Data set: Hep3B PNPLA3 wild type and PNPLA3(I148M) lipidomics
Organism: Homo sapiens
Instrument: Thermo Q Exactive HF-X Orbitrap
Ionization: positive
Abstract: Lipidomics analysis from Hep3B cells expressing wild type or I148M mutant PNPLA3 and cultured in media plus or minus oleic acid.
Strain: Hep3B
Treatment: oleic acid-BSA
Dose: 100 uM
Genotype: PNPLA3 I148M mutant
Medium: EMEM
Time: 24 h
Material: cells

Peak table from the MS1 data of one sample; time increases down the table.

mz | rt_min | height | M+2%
664.635 | 15.49 | 1.0e6 | -
1342.892 | 15.49 | 6.2e5 | 48
1347.848 | 15.49 | 5.3e5 | 33
772.620 | 15.51 | 2.2e6 | -
1325.866 | 15.51 | 1.3e6 | 28
656.595 | 15.51 | 1.1e6 | -
369.351 | 15.51 | 7.1e5 | -
634.613 | 15.53 | 1.8e6 | -
578.587 | 15.54 | 6.6e6 | 10
622.626 | 15.54 | 9.6e5 | -
729.660 | 15.56 | 2.5e6 | -
600.569 | 15.56 | 1.5e6 | -
824.652 | 15.56 | 1.1e6 | -
271.151 | 15.56 | 1.0e6 | -
576.571 | 15.57 | 3.4e6 | -
594.582 | 15.57 | 3.3e6 | -
746.661 | 15.57 | 2.6e6 | -
933.270 | 15.57 | 2.2e6 | 79
227.070 | 15.57 | 1.4e6 | -
616.564 | 15.59 | 3.0e6 | -
724.605 | 15.59 | 2.3e6 | -
647.458 | 15.59 | 1.3e6 | -
1005.856 | 15.59 | 1.2e6 | -
725.687 | 15.59 | 8.9e5 | -
631.527 | 15.59 | 8.7e5 | -
638.619 | 15.59 | 8.4e5 | -
660.506 | 15.59 | 5.5e5 | -
1027.912 | 15.62 | 1.3e6 | -
217.105 | 15.62 | 5.8e5 | -
760.693 | 15.62 | 5.4e5 | -
1148.802 | 15.63 | 1.1e6 | 30
801.679 | 15.65 | 2.3e6 | -
713.666 | 15.65 | 1.9e6 | -
771.637 | 15.65 | 1.5e6 | -
874.630 | 15.65 | 1.3e6 | -
1110.786 | 15.65 | 9.9e5 | -
730.688 | 15.65 | 5.8e5 | -
743.679 | 15.65 | 5.5e5 | -
690.650 | 15.66 | 6.1e6 | -
669.629 | 15.66 | 5.8e6 | 18
684.569 | 15.66 | 2.6e6 | 14
1314.201 | 15.66 | 1.4e6 | -
972.734 | 15.66 | 7.5e5 | -
729.689 | 15.66 | 6.4e5 | -
692.614 | 15.66 | 5.5e5 | -
204.098 | 15.66 | 5.4e5 | -
386.342 | 15.66 | 5.1e5 | -
686.656 | 15.68 | 4.4e6 | 13
822.636 | 15.68 | 2.9e6 | -
649.661 | 15.68 | 1.9e6 | -
610.591 | 15.68 | 8.7e5 | -
986.885 | 15.68 | 7.6e5 | -
652.624 | 15.68 | 5.8e5 | -
848.652 | 15.70 | 5.5e6 | -
792.670 | 15.70 | 3.5e6 | 13
482.405 | 15.70 | 1.7e6 | -
1481.271 | 15.70 | 1.1e6 | -
821.650 | 15.70 | 1.0e6 | -
609.602 | 15.70 | 6.7e5 | -
832.661 | 15.71 | 4.0e6 | 16
608.598 | 15.71 | 7.1e5 | -
898.640 | 15.71 | 6.7e5 | -
809.586 | 15.71 | 6.1e5 | -
714.664 | 15.71 | 5.4e5 | -
585.476 | 15.71 | 5.1e5 | -
813.755 | 15.72 | 2.9e6 | -
916.677 | 15.72 | 6.8e5 | -
814.596 | 15.74 | 1.7e6 | -
833.160 | 15.74 | 1.5e6 | -
1648.345 | 15.74 | 1.2e6 | 68
971.641 | 15.74 | 1.1e6 | -
1242.006 | 15.74 | 1.1e6 | -
748.621 | 15.75 | 4.5e6 | -
774.637 | 15.75 | 2.8e6 | -
806.940 | 15.75 | 2.7e6 | -
852.642 | 15.75 | 2.6e6 | -
1626.363 | 15.75 | 2.0e6 | 63
814.619 | 15.75 | 1.6e6 | -
857.720 | 15.75 | 1.1e6 | -
203.417 | 15.75 | 1.1e6 | -
446.833 | 15.75 | 9.7e5 | -
214.500 | 15.75 | 8.9e5 | -
796.678 | 15.75 | 6.3e5 | -
426.821 | 15.75 | 5.3e5 | -
1239.998 | 15.75 | 5.2e5 | -
820.516 | 15.77 | 2.7e6 | -
806.936 | 15.77 | 2.1e6 | -
821.531 | 15.77 | 1.4e6 | -
807.928 | 15.77 | 1.4e6 | -
836.169 | 15.77 | 1.2e6 | -
825.174 | 15.77 | 7.5e5 | -
203.423 | 15.77 | 6.6e5 | -
1231.012 | 15.77 | 5.5e5 | -
903.653 | 15.78 | 1.9e6 | -
819.693 | 15.78 | 1.1e6 | -
813.542 | 15.78 | 1.0e6 | -
571.461 | 15.78 | 8.4e5 | -
688.520 | 15.78 | 8.3e5 | -
813.517 | 15.78 | 8.1e5 | -
814.108 | 15.78 | 7.5e5 | -
